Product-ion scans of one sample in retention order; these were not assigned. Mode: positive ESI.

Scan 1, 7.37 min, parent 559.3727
559.3727 | 999
543.3705 | 41
542.3607 | 12
541.3621 | 74

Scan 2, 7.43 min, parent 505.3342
505.3324 | 999
504.3217 | 308

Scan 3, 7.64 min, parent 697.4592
697.4591 | 922
696.4567 | 999

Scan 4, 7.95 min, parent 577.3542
577.3509 | 999
506.3365 | 31
505.3332 | 144
504.3186 | 8

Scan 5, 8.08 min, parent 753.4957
753.4952 | 999

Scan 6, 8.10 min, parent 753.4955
753.4957 | 999

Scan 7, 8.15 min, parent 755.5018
755.5023 | 999
605.2460 | 5
383.1289 | 5
288.2814 | 9
280.1778 | 5
124.9523 | 5

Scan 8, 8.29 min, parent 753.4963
753.4941 | 999
751.4675 | 11

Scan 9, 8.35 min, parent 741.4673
741.4673 | 999
739.8756 | 10
723.4420 | 21
682.4441 | 32
681.4457 | 183
663.4380 | 33
542.7523 | 10
512.2363 | 10
327.9707 | 15
132.0117 | 10

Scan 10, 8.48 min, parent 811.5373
811.5363 | 999

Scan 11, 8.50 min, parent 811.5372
811.5366 | 999

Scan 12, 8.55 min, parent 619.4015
619.4012 | 999

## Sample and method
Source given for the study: environmental samples
MS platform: LTQ Orbitrap Elite
Study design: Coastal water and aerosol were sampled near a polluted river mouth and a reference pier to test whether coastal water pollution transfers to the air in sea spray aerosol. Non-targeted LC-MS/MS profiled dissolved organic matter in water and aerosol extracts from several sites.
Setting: coastal air
Method: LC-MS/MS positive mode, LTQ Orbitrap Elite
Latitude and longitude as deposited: 32.63 N, 117.14 W
Material: aerosol
Project: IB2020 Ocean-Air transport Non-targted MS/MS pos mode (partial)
